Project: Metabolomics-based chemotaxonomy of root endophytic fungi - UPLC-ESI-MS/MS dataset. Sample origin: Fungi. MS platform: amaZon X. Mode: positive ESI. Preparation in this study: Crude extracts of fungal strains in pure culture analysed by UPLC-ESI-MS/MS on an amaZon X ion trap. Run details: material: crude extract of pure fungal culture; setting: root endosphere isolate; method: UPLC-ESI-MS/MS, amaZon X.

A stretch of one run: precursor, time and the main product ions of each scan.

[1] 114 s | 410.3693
134.094 = 0.10
162.089 = 0.27
190.068 = 0.66
191.076 = 0.06
283.128 = 1.00
284.154 = 0.19
289.108 = 0.18
290.188 = 0.04
379.111 = 0.04

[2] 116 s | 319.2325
124.095 = 0.09
211.042 = 0.38
212.067 = 0.06
230.987 = 0.03
233.012 = 0.04
241.017 = 0.06
247.039 = 0.08
265.030 = 0.11
283.080 = 0.20
284.064 = 0.03
299.086 = 0.13
299.298 = 0.04
300.043 = 0.06
301.063 = 1.00
302.040 = 0.15

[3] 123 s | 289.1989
119.019 = 0.11
134.071 = 0.48
177.063 = 0.20
198.071 = 0.23
202.085 = 0.20
205.113 = 0.09
211.077 = 0.24
222.990 = 0.08
225.058 = 0.10
227.214 = 0.17
230.160 = 0.28
241.046 = 0.10
243.029 = 0.13
253.036 = 0.37
261.155 = 1.00
269.040 = 0.19
269.958 = 0.10
271.050 = 0.57

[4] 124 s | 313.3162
109.063 = 1.00
123.147 = 0.48
125.084 = 0.39
163.060 = 0.36
184.036 = 0.57
191.058 = 0.41
233.939 = 0.39
237.220 = 0.40
253.917 = 0.34
257.206 = 0.41
275.916 = 0.40
277.115 = 0.96
284.084 = 0.85
285.887 = 0.81
293.225 = 0.43
294.054 = 0.65
295.162 = 0.63
295.993 = 0.36

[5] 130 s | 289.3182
100.128 = 0.17
125.056 = 0.06
126.076 = 0.06
130.982 = 0.06
134.082 = 0.36
159.074 = 0.12
177.077 = 0.22
198.128 = 0.08
202.193 = 0.08
211.000 = 0.18
230.131 = 0.32
241.085 = 0.07
253.078 = 0.14
261.157 = 1.00
262.180 = 0.16
270.063 = 0.12
271.077 = 0.82
272.121 = 0.07

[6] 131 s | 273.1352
143.113 = 0.08
144.076 = 1.00
145.072 = 0.03
159.067 = 0.07
202.989 = 0.19
221.081 = 0.04
224.931 = 0.08
228.070 = 0.04
229.000 = 0.05
244.275 = 0.04
245.106 = 0.04
253.080 = 0.09
254.159 = 0.04
255.109 = 0.27
256.081 = 0.29

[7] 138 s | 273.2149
144.053 = 1.00
145.071 = 0.05
161.067 = 0.05
202.986 = 0.11
224.915 = 0.03
230.995 = 0.04
250.772 = 0.04
253.095 = 0.10
255.137 = 0.20
256.116 = 0.36

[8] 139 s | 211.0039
133.112 = 0.21
135.132 = 0.14
142.959 = 0.15
145.024 = 0.11
147.057 = 0.15
149.169 = 0.14
151.053 = 0.09
153.084 = 0.21
164.992 = 0.07
168.897 = 0.19
180.934 = 0.11
182.054 = 0.16
183.231 = 0.26
191.107 = 0.49
191.904 = 1.00
193.042 = 0.58
194.919 = 0.44
208.997 = 0.16

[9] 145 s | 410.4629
134.103 = 0.09
162.094 = 0.44
163.118 = 0.07
190.025 = 0.67
191.039 = 0.09
283.141 = 1.00
284.131 = 0.21
289.035 = 0.26

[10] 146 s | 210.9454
117.959 = 0.24
133.094 = 0.39
136.146 = 0.14
145.114 = 0.48
149.054 = 0.10
151.056 = 0.58
153.894 = 0.11
175.084 = 0.14
177.062 = 0.59
181.015 = 0.51
182.977 = 0.32
183.124 = 0.15
191.090 = 0.63
191.976 = 0.82
192.196 = 0.15
193.007 = 1.00
193.828 = 0.54
209.022 = 0.28

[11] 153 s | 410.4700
134.119 = 0.07
162.094 = 0.23
163.081 = 0.03
190.044 = 0.63
191.064 = 0.06
283.138 = 1.00
284.102 = 0.21
288.311 = 0.03
289.091 = 0.16
290.062 = 0.05

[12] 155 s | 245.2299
120.063 = 1.00
133.100 = 0.29
144.012 = 0.20
169.053 = 0.10
172.950 = 0.08
175.000 = 0.20
185.022 = 0.09
187.191 = 0.07
193.017 = 0.16
199.175 = 0.19
203.018 = 0.08
203.938 = 0.18
215.088 = 0.41
217.040 = 0.42
221.841 = 0.23
224.137 = 0.08
225.145 = 0.30
227.159 = 0.40

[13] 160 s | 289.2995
100.086 = 0.12
130.053 = 0.05
134.086 = 0.22
142.055 = 0.05
159.083 = 0.07
177.130 = 0.12
197.960 = 0.09
202.184 = 0.06
211.033 = 0.55
225.100 = 0.13
230.105 = 0.07
241.048 = 0.26
253.066 = 0.20
261.148 = 0.68
269.053 = 0.11
270.041 = 0.12
271.091 = 1.00
272.082 = 0.19

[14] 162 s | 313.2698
122.990 = 0.48
173.174 = 0.31
196.018 = 0.28
239.080 = 1.00
248.824 = 0.29
250.932 = 0.30
257.204 = 0.88
261.865 = 0.37
265.967 = 0.28
277.183 = 0.43
281.080 = 0.45
282.037 = 0.36
285.923 = 0.31
293.097 = 0.49
294.024 = 0.34
295.054 = 0.59
296.203 = 0.58
305.679 = 0.41

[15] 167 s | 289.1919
134.059 = 0.45
159.018 = 0.15
177.100 = 0.12
198.118 = 0.11
202.135 = 0.16
204.130 = 0.13
211.076 = 0.72
223.970 = 0.21
225.016 = 0.16
230.036 = 0.14
241.102 = 0.24
246.866 = 0.11
258.029 = 0.11
261.136 = 1.00
262.051 = 0.11
269.079 = 0.53
270.085 = 0.27
271.061 = 0.97

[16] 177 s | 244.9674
120.045 = 0.26
121.112 = 0.17
136.053 = 0.09
142.942 = 0.20
159.132 = 0.27
199.085 = 0.30
202.178 = 0.10
203.084 = 0.14
203.921 = 0.10
211.076 = 0.12
213.085 = 0.09
215.237 = 0.18
216.115 = 0.11
217.021 = 0.46
225.075 = 1.00
226.124 = 0.14
227.052 = 0.69
227.812 = 0.12

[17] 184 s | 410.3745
134.076 = 0.06
162.050 = 0.31
163.049 = 0.04
190.039 = 0.70
190.999 = 0.06
283.146 = 1.00
284.145 = 0.18
288.344 = 0.04
289.038 = 0.21
391.031 = 0.07
393.056 = 0.03

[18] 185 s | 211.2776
100.050 = 0.12
111.147 = 0.14
123.070 = 0.23
127.114 = 0.19
133.127 = 0.24
147.017 = 0.16
151.096 = 1.00
154.053 = 0.15
173.146 = 0.20
175.083 = 0.27
180.021 = 0.16
181.113 = 0.80
182.062 = 0.13
183.134 = 0.16
191.062 = 0.36
191.965 = 0.46
192.947 = 0.41
193.143 = 0.44

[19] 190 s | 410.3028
134.095 = 0.09
162.085 = 0.34
163.146 = 0.04
190.050 = 0.56
191.049 = 0.06
283.166 = 1.00
284.158 = 0.17
288.979 = 0.20
391.170 = 0.04

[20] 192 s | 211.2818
109.046 = 0.12
123.049 = 0.16
131.084 = 0.11
133.075 = 0.20
151.071 = 0.46
152.115 = 0.09
153.959 = 0.11
167.114 = 0.22
168.053 = 0.09
175.022 = 0.11
181.208 = 0.10
183.104 = 0.48
189.115 = 0.16
191.107 = 1.00
191.839 = 0.37
192.024 = 0.14
193.099 = 0.72
193.902 = 0.40

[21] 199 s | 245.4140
109.052 = 0.19
120.071 = 0.38
144.053 = 0.19
150.991 = 0.21
159.157 = 0.38
174.957 = 0.31
182.095 = 1.00
189.025 = 0.41
191.053 = 0.28
197.147 = 0.21
202.115 = 0.19
202.834 = 0.28
217.114 = 0.81
221.933 = 0.19
226.079 = 0.62
227.000 = 0.87
227.213 = 0.39
231.897 = 0.28

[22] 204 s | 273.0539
143.039 = 0.05
144.068 = 0.94
180.094 = 0.04
182.990 = 0.04
195.068 = 0.10
203.132 = 0.11
209.041 = 0.10
211.030 = 0.05
217.028 = 0.06
225.053 = 0.08
228.086 = 0.05
229.080 = 0.04
235.112 = 0.05
237.018 = 0.18
253.089 = 0.19
255.082 = 1.00
256.097 = 0.39
270.258 = 0.05

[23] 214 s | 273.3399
143.072 = 0.11
144.075 = 1.00
145.062 = 0.05
179.106 = 0.06
187.178 = 0.05
203.032 = 0.12
217.144 = 0.09
227.192 = 0.11
228.121 = 0.06
231.108 = 0.18
237.038 = 0.09
245.123 = 0.12
251.043 = 0.05
253.091 = 0.12
254.019 = 0.09
255.092 = 0.63
256.061 = 0.48
258.858 = 0.06

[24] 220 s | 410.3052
134.133 = 0.08
162.072 = 0.34
163.154 = 0.03
190.052 = 0.67
191.032 = 0.07
278.122 = 1.00
279.139 = 0.20
283.139 = 0.99
284.166 = 0.14
289.064 = 0.22
378.102 = 0.06
391.057 = 0.03
392.062 = 0.05
393.166 = 0.05

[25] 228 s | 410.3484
134.126 = 0.06
162.124 = 0.29
163.026 = 0.03
190.051 = 0.47
191.056 = 0.04
278.099 = 1.00
279.123 = 0.14
283.165 = 0.98
284.190 = 0.18
288.195 = 0.04
289.028 = 0.23
377.115 = 0.04
379.152 = 0.05
380.080 = 0.06
393.055 = 0.05

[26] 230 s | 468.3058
336.144 = 1.00
337.139 = 0.17
338.133 = 0.12
356.113 = 0.17
395.849 = 0.13
421.076 = 0.11
435.165 = 0.63
436.155 = 0.25
437.217 = 0.13
438.175 = 0.16
439.016 = 0.13
449.119 = 0.20
450.127 = 0.37
451.032 = 0.23
452.012 = 0.10
458.863 = 0.12
460.517 = 0.16
460.881 = 0.10

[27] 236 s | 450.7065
318.123 = 1.00
319.128 = 0.19
320.144 = 0.14

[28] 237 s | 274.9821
144.075 = 1.00
145.115 = 0.16
159.074 = 0.11
164.099 = 0.15
165.060 = 0.16
182.100 = 0.44
200.085 = 0.33
207.060 = 0.09
208.040 = 0.13
221.009 = 0.08
225.157 = 0.15
243.060 = 0.29
244.029 = 0.08
247.068 = 0.14
255.077 = 0.39
256.098 = 0.34
256.905 = 0.08
257.133 = 0.10

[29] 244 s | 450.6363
275.117 = 0.06
276.133 = 0.06
277.117 = 0.03
318.129 = 1.00
319.105 = 0.19
320.158 = 0.21
334.126 = 0.04
407.995 = 0.03
416.126 = 0.04
417.168 = 0.04
419.145 = 0.05
431.083 = 0.08
432.115 = 0.08
433.149 = 0.18
434.192 = 0.08

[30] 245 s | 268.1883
105.118 = 0.34
109.129 = 0.37
119.146 = 0.36
136.943 = 0.52
155.142 = 0.33
159.084 = 0.29
189.992 = 0.32
192.017 = 0.31
202.085 = 0.32
207.061 = 0.61
209.082 = 0.42
221.121 = 0.50
223.107 = 0.24
234.081 = 0.31
235.150 = 0.29
248.979 = 1.00
250.021 = 0.84
253.116 = 0.36

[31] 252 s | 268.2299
131.088 = 0.14
136.078 = 0.64
173.078 = 0.13
175.061 = 0.17
189.056 = 0.23
192.116 = 0.16
193.029 = 0.13
208.132 = 0.16
211.087 = 0.18
221.137 = 0.23
230.024 = 0.14
231.029 = 0.21
239.023 = 0.17
248.083 = 0.69
249.080 = 1.00
250.055 = 0.29
251.083 = 0.17
252.036 = 0.19

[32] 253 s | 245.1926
120.102 = 0.31
147.057 = 0.09
172.962 = 0.03
184.015 = 0.03
200.012 = 0.03
207.089 = 0.04
209.096 = 0.95
217.088 = 0.31
225.081 = 0.15
226.021 = 0.11
227.079 = 1.00
228.048 = 0.04
229.003 = 0.04

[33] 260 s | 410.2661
134.121 = 0.04
162.061 = 0.32
190.072 = 0.60
191.004 = 0.05
278.148 = 1.00
279.188 = 0.14
283.152 = 0.80
284.123 = 0.22
289.082 = 0.18
375.107 = 0.03
377.158 = 0.07
379.237 = 0.04
391.078 = 0.05
392.059 = 0.08
393.149 = 0.10

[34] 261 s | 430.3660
207.123 = 0.24
234.012 = 0.27
267.135 = 0.45
283.107 = 0.26
371.004 = 0.29
385.221 = 0.32
394.327 = 0.24
395.034 = 0.34
398.204 = 0.36
399.244 = 0.39
408.015 = 0.32
411.055 = 1.00
412.018 = 0.48
412.256 = 0.39
412.976 = 0.60
413.272 = 0.43
414.119 = 0.24
428.300 = 0.74

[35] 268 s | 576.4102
183.115 = 0.18
184.170 = 0.04
211.104 = 0.41
212.114 = 0.08
223.100 = 0.08
251.146 = 0.54
252.219 = 0.06
324.168 = 0.03
326.169 = 0.71
327.178 = 0.10
392.188 = 0.07
433.239 = 0.07
439.244 = 0.07
440.264 = 0.03
446.220 = 0.08
461.216 = 1.00
462.240 = 0.17
558.236 = 0.07

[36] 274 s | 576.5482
183.140 = 0.10
211.093 = 0.51
223.154 = 0.12
251.111 = 0.65
252.088 = 0.09
326.152 = 1.00
327.124 = 0.10
392.256 = 0.07
439.233 = 0.10
446.205 = 0.25
461.235 = 1.00
462.263 = 0.24
463.321 = 0.05
514.968 = 0.05
547.085 = 0.05
556.923 = 0.05
558.161 = 0.14
559.208 = 0.08

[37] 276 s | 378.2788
171.992 = 0.10
206.058 = 0.24
231.020 = 0.08
235.024 = 0.10
244.046 = 0.13
251.175 = 0.20
252.164 = 0.10
323.088 = 0.09
334.144 = 1.00
335.058 = 0.15
345.219 = 0.10
346.138 = 0.21
350.064 = 0.23
358.148 = 0.17
359.102 = 0.24
359.867 = 0.08
360.105 = 0.14
361.147 = 0.25

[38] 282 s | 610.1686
440.187 = 0.32
442.166 = 0.75
443.209 = 0.17
446.178 = 0.36
458.184 = 0.27
460.200 = 0.54
461.302 = 0.13
476.216 = 0.80
477.263 = 0.22
478.218 = 1.00
479.222 = 0.20
480.274 = 0.21
578.209 = 0.75
579.162 = 0.13
590.150 = 0.25
591.258 = 0.47
592.218 = 0.61
593.236 = 0.13

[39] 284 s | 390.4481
260.096 = 0.38
264.109 = 0.14
275.183 = 0.16
316.057 = 0.14
318.025 = 0.11
329.092 = 0.12
344.088 = 0.11
345.084 = 0.15
346.018 = 0.16
347.098 = 0.17
355.043 = 0.11
357.069 = 0.12
361.991 = 0.26
363.008 = 0.14
371.084 = 1.00
372.190 = 0.87
373.086 = 0.44
388.893 = 0.14

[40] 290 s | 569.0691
211.056 = 0.04
213.062 = 0.05
230.077 = 1.00
231.049 = 0.07
329.166 = 0.18
330.096 = 0.05
427.158 = 0.05
502.695 = 0.05
503.174 = 0.04
504.033 = 0.03
531.267 = 0.04
545.115 = 0.03
549.254 = 0.13
550.160 = 0.10
551.222 = 0.06
552.156 = 0.04

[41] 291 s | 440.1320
136.045 = 0.05
184.073 = 0.03
211.137 = 0.08
229.151 = 0.08
268.051 = 1.00
269.091 = 0.08
289.117 = 0.05
306.206 = 0.03
307.105 = 0.04
324.197 = 0.17
410.159 = 0.05
411.055 = 0.05
419.979 = 0.03
420.210 = 0.06
420.403 = 0.03
421.157 = 0.16
422.152 = 0.22
423.161 = 0.17

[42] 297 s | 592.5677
205.097 = 0.03
424.199 = 0.03
442.178 = 0.17
443.174 = 0.09
459.196 = 0.07
460.261 = 1.00
461.261 = 0.29
462.286 = 0.09
547.250 = 0.13
557.034 = 0.03
573.225 = 0.05
574.309 = 0.08
575.202 = 0.25
576.071 = 0.06

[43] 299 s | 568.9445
230.173 = 0.45
231.076 = 0.16
438.099 = 0.14
455.152 = 0.15
509.215 = 0.16
523.895 = 0.14
531.136 = 0.25
532.229 = 0.19
537.222 = 0.27
539.171 = 0.19
546.946 = 0.14
548.944 = 0.99
549.208 = 0.58
549.932 = 0.85
550.266 = 0.46
551.150 = 1.00
551.565 = 0.17
552.148 = 0.81

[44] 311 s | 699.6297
385.115 = 0.06
401.116 = 0.07
526.052 = 0.07
527.002 = 0.08
567.098 = 0.07
636.942 = 0.11
662.060 = 0.08
663.870 = 0.08
666.186 = 0.06
668.271 = 0.19
679.864 = 1.00
680.254 = 0.12
680.792 = 0.35
681.111 = 0.19
681.389 = 0.07
681.800 = 0.95
682.202 = 0.11
682.843 = 0.08

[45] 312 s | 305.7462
231.060 = 0.04
240.982 = 0.09
243.081 = 0.04
255.928 = 0.04
259.114 = 0.05
269.152 = 0.04
273.077 = 0.25
274.952 = 1.00
275.916 = 0.09
276.990 = 0.10
285.997 = 0.06
286.162 = 0.03
287.121 = 0.19
288.091 = 0.11

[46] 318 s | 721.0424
380.287 = 0.05
394.306 = 0.10
395.312 = 0.05
396.323 = 0.04
412.325 = 0.50
413.304 = 0.11
414.301 = 0.05
574.349 = 1.00
575.317 = 0.41
576.325 = 0.28
577.325 = 0.07
704.415 = 0.15

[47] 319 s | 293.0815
105.107 = 0.08
145.138 = 0.20
147.088 = 0.08
149.041 = 0.10
159.126 = 0.12
163.065 = 0.08
171.089 = 0.11
177.095 = 0.07
179.044 = 0.09
209.152 = 0.09
231.122 = 0.08
237.144 = 0.09
239.094 = 0.08
255.100 = 0.09
257.217 = 0.13
273.137 = 1.00
274.154 = 0.19
275.175 = 0.88

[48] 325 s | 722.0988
396.284 = 0.05
412.304 = 0.06
414.335 = 0.30
415.290 = 0.06
574.342 = 0.07
575.312 = 0.04
576.330 = 1.00
577.307 = 0.36
578.272 = 0.06
704.320 = 0.04
720.363 = 0.16

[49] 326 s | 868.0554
394.346 = 0.03
396.257 = 0.04
412.296 = 0.08
413.294 = 0.04
414.354 = 0.21
415.339 = 0.05
576.341 = 0.04
720.415 = 0.31
721.423 = 0.16
722.382 = 1.00
723.409 = 0.39
724.444 = 0.05
849.457 = 0.03
850.498 = 0.16
851.512 = 0.07
866.452 = 0.40

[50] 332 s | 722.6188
396.380 = 0.07
412.380 = 0.05
414.286 = 0.41
415.335 = 0.13
558.285 = 0.04
574.278 = 0.04
576.293 = 1.00
577.283 = 0.31
578.327 = 0.10
720.347 = 0.15

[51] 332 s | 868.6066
378.303 = 0.12
414.313 = 0.23
415.359 = 0.06
722.401 = 1.00
723.378 = 0.41
724.361 = 0.10
850.430 = 0.12
851.471 = 0.07
866.393 = 0.06

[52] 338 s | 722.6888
378.360 = 0.16
379.291 = 0.06
381.231 = 0.05
396.332 = 0.18
397.360 = 0.08
412.352 = 0.05
414.312 = 0.42
415.299 = 0.08
575.315 = 0.04
576.323 = 0.86
577.334 = 0.25
578.338 = 0.08
662.423 = 0.05
703.473 = 0.04
704.392 = 1.00
705.451 = 0.32
706.446 = 0.10
720.356 = 0.26

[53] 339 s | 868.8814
378.313 = 0.12
380.301 = 0.11
396.272 = 0.05
398.324 = 0.06
414.315 = 0.26
416.420 = 0.06
560.353 = 0.05
706.394 = 0.14
707.409 = 0.06
720.339 = 0.09
722.391 = 1.00
723.384 = 0.40
724.426 = 0.54
849.449 = 0.07
850.476 = 0.50
851.530 = 0.21
852.503 = 0.11
866.445 = 0.57

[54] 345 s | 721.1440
398.280 = 0.07
560.355 = 1.00
561.337 = 0.29
562.390 = 0.07
704.373 = 0.22
705.305 = 0.07
705.470 = 0.04

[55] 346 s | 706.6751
364.236 = 0.12
378.351 = 0.03
379.273 = 0.06
380.334 = 0.13
381.359 = 0.04
396.325 = 0.08
397.319 = 0.04
398.313 = 0.65
399.338 = 0.16
558.369 = 0.12
559.346 = 0.12
560.348 = 1.00
561.335 = 0.34
562.310 = 0.06
690.385 = 0.05
704.386 = 0.64

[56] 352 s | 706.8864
380.254 = 0.05
398.281 = 0.35
399.302 = 0.12
560.326 = 1.00
561.331 = 0.45
562.323 = 0.07
563.329 = 0.04

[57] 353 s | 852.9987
398.391 = 0.14
399.309 = 0.07
706.391 = 1.00
707.338 = 0.24
708.389 = 0.13

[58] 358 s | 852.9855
380.317 = 0.04
398.346 = 0.27
399.350 = 0.06
561.355 = 0.03
706.416 = 1.00
707.355 = 0.50
708.386 = 0.11

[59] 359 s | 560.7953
366.351 = 0.04
367.358 = 0.04
380.289 = 0.17
381.085 = 0.04
381.301 = 0.04
398.282 = 1.00
399.271 = 0.28
400.319 = 0.04
454.257 = 0.04
542.332 = 0.26
542.509 = 0.07
543.374 = 0.13

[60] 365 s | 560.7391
366.391 = 0.05
367.317 = 0.05
380.305 = 0.15
381.335 = 0.07
398.301 = 1.00
399.340 = 0.24
400.251 = 0.03
428.251 = 0.03
440.352 = 0.03
444.244 = 0.31
445.204 = 0.07
541.242 = 0.05
542.333 = 0.49
543.303 = 0.19
544.246 = 0.06

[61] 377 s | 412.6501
131.134 = 0.16
145.059 = 0.17
162.061 = 0.27
171.089 = 0.24
267.092 = 0.63
268.182 = 0.18
284.137 = 0.43
330.272 = 0.18
353.085 = 0.22
380.243 = 0.39
382.142 = 0.23
383.259 = 0.22
384.117 = 0.18
394.182 = 0.73
395.250 = 0.57
396.200 = 0.62
397.273 = 1.00
398.305 = 0.33

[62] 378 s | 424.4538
155.053 = 0.08
247.105 = 0.09
275.192 = 0.14
293.194 = 0.39
363.092 = 0.13
364.110 = 0.20
365.072 = 0.10
374.179 = 0.11
377.127 = 0.08
379.136 = 0.08
380.086 = 0.12
387.136 = 0.09
388.970 = 0.09
398.329 = 0.25
405.232 = 0.79
406.175 = 0.76
407.198 = 1.00
416.897 = 0.12

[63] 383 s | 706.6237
362.129 = 0.04
380.083 = 0.06
380.348 = 0.04
398.334 = 0.33
399.338 = 0.09
560.310 = 1.00
561.298 = 0.39
562.368 = 0.07
688.269 = 0.10
689.241 = 0.03

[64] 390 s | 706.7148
380.379 = 0.06
381.165 = 0.03
398.337 = 0.40
399.296 = 0.12
560.363 = 1.00
561.344 = 0.41
562.356 = 0.07
687.192 = 0.03
688.081 = 0.04
689.233 = 0.04

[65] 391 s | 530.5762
293.196 = 0.13
335.160 = 0.04
369.187 = 0.04
398.305 = 1.00
399.333 = 0.38
400.318 = 0.66
401.233 = 0.06
430.236 = 0.04
467.052 = 0.04
469.180 = 0.13
493.267 = 0.05
497.281 = 0.07
500.205 = 0.04
511.209 = 0.21
512.243 = 0.16
513.149 = 0.17
513.342 = 0.07
514.164 = 0.16

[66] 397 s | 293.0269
121.059 = 0.04
131.173 = 0.03
135.106 = 0.03
145.105 = 0.04
147.093 = 0.05
157.132 = 0.03
159.104 = 0.03
213.133 = 0.05
217.077 = 0.04
231.166 = 0.07
237.182 = 0.05
239.134 = 0.04
255.157 = 0.09
257.119 = 0.09
273.151 = 1.00
274.151 = 0.14
275.150 = 0.84

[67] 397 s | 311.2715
237.183 = 0.09
239.086 = 0.03
255.087 = 0.04
257.148 = 0.04
273.169 = 0.25
274.116 = 0.10
275.176 = 0.52
276.164 = 0.08
291.149 = 0.53
292.156 = 0.16
293.163 = 1.00
294.143 = 0.20

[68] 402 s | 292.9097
133.122 = 0.05
145.116 = 0.04
147.078 = 0.04
151.098 = 0.05
159.136 = 0.06
171.143 = 0.06
213.160 = 0.06
217.164 = 0.04
229.152 = 0.03
231.143 = 0.06
237.209 = 0.05
239.163 = 0.08
245.143 = 0.04
255.183 = 0.08
257.119 = 0.05
273.156 = 1.00
274.136 = 0.21
275.158 = 0.80

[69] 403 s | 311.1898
237.113 = 0.08
239.221 = 0.04
255.183 = 0.07
257.195 = 0.05
273.167 = 0.39
274.155 = 0.08
275.163 = 0.49
276.165 = 0.03
291.154 = 1.00
292.184 = 0.20
293.189 = 0.67
294.206 = 0.04

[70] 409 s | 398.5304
131.145 = 0.18
141.022 = 0.20
142.024 = 0.29
147.166 = 0.28
149.115 = 0.19
155.063 = 0.18
157.111 = 0.51
171.069 = 0.19
183.157 = 0.29
194.772 = 0.16
197.103 = 0.26
253.165 = 1.00
254.142 = 0.17
327.221 = 0.74
369.148 = 0.18
380.284 = 0.45
382.241 = 0.70
383.246 = 0.30

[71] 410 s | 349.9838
167.071 = 0.03
173.087 = 0.05
175.122 = 0.03
195.173 = 0.04
199.145 = 0.11
223.011 = 0.28
224.122 = 0.03
241.180 = 0.04
251.035 = 0.03
290.933 = 0.03
293.185 = 0.04
295.135 = 0.03
304.303 = 0.03
313.094 = 0.07
330.115 = 0.06
331.161 = 1.00
332.181 = 0.30
333.209 = 0.21

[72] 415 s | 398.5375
126.145 = 0.33
145.085 = 0.28
157.176 = 0.28
173.135 = 0.24
327.206 = 0.19
352.078 = 0.29
353.128 = 0.36
362.271 = 0.25
363.124 = 0.33
365.177 = 0.36
370.132 = 0.46
378.159 = 0.21
379.174 = 0.63
380.152 = 0.56
381.197 = 1.00
382.251 = 0.22
383.262 = 0.51
396.261 = 0.43

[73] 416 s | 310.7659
249.142 = 0.03
273.154 = 0.31
274.127 = 0.06
275.188 = 0.15
291.163 = 1.00
292.159 = 0.21
293.166 = 0.65

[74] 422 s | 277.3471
107.111 = 0.15
121.163 = 0.42
133.163 = 0.10
135.137 = 1.00
136.178 = 0.07
145.145 = 0.11
147.088 = 0.07
149.130 = 0.53
159.123 = 0.14
161.165 = 0.08
163.105 = 0.14
175.101 = 0.07
177.113 = 0.15
185.114 = 0.13
195.105 = 0.27
221.177 = 0.11
241.153 = 0.38
259.159 = 0.47
